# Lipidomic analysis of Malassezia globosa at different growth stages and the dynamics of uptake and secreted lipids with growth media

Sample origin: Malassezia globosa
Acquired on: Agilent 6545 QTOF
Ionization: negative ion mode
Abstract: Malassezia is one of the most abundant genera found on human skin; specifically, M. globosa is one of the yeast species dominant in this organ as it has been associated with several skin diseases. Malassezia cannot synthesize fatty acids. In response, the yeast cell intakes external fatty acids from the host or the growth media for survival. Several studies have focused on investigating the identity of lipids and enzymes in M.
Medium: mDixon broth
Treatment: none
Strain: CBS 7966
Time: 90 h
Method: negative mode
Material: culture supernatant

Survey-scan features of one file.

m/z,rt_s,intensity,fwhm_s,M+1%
128.001,740,1.0e3,2,-
147.009,740,2.4e3,4,-
132.923,740,1.8e3,2,-
579.501,741,2.0e3,5,-
116.928,741,9.5e2,5,-
206.015,743,1.4e3,3,-
129.001,743,1.2e3,5,-
841.195,743,9.6e2,8,-
119.025,743,9.9e2,3,-
529.323,744,1.1e3,7,-
176.020,745,1.1e3,2,-
131.025,745,9.8e2,2,-
221.009,746,9.6e2,3,-
128.999,746,1.3e3,4,-
1036.995,746,9.9e2,7,-
262.039,749,9.8e2,14,-
104.002,749,1.2e3,2,-
190.019,750,1.5e3,4,-
560.332,750,9.6e2,7,-
146.012,751,1.6e3,6,-
200.059,752,9.9e2,2,-
142.924,752,9.6e2,5,-
185.010,752,9.4e2,6,-
230.014,753,1.1e3,4,-
190.019,754,1.9e3,1,-
160.010,754,1.0e3,3,-
161.005,754,1.2e3,4,-
337.207,755,9.4e2,10,-
129.003,755,9.6e2,3,-
119.025,756,9.5e2,11,-
176.005,756,1.1e3,4,-
116.026,757,1.1e3,4,-
245.028,758,9.5e2,9,-
231.013,758,1.3e3,12,-
220.027,758,1.2e3,3,-
219.029,759,1.5e3,9,-
129.003,759,1.3e3,5,-
109.041,760,1.2e3,4,-
206.015,761,1.4e3,4,-
899.236,763,9.4e2,6,-
123.902,764,1.6e3,7,-
107.025,764,1.0e3,5,-
159.022,764,9.9e2,3,-
701.539,765,1.1e3,5,65
218.053,765,9.9e2,3,-
532.319,765,1.1e3,5,-
185.010,766,1.2e3,5,-
220.012,766,1.0e3,8,-
112.007,766,1.4e3,4,-
335.014,767,1.0e3,5,-
697.504,767,9.8e2,6,-
246.065,767,1.3e3,7,-
116.929,767,1.1e3,6,-
459.315,767,9.9e2,11,-
116.026,768,1.4e3,2,-
192.015,768,9.7e2,7,-
177.016,770,1.1e3,4,-
265.148,771,9.5e2,4,-
147.009,771,2.2e3,13,-
230.014,771,9.8e2,3,-
517.322,772,9.3e2,21,-
132.923,772,1.8e3,5,-
136.862,773,1.1e3,2,-
247.025,773,1.4e3,11,-
107.025,774,1.0e3,3,-
105.017,775,1.4e3,3,-
128.999,776,1.4e3,6,-
160.011,776,1.0e3,2,-
200.024,776,9.9e2,10,-
148.008,778,1.3e3,6,-
193.010,778,9.5e2,3,-
160.009,778,1.4e3,7,-
284.268,779,1.2e3,2,-
231.013,779,1.2e3,24,-
156.014,780,1.5e3,9,-
104.001,780,1.0e3,8,-
218.929,781,1.4e3,5,-
128.002,781,1.3e3,2,-
116.928,781,9.4e2,21,-
221.009,782,1.0e3,8,-
174.828,782,9.6e2,6,-
629.517,784,1.3e3,4,-
176.020,784,1.1e3,6,-
176.006,784,9.8e2,7,-
247.025,786,1.5e3,22,-
109.041,786,1.1e3,2,-
337.207,786,9.4e2,15,-
193.012,787,9.4e2,3,-
255.234,790,1.4e3,2,-
134.894,790,1.1e3,3,-
118.997,790,9.4e2,4,-
142.925,790,1.1e3,8,-
245.028,791,9.4e2,7,-
231.013,792,1.1e3,4,-
185.010,793,9.4e2,5,-
1006.229,794,2.1e3,5,77
149.004,794,1.5e3,4,-
473.402,795,1.7e3,6,38
1005.228,796,2.4e3,5,-
1004.232,796,1.1e3,4,-
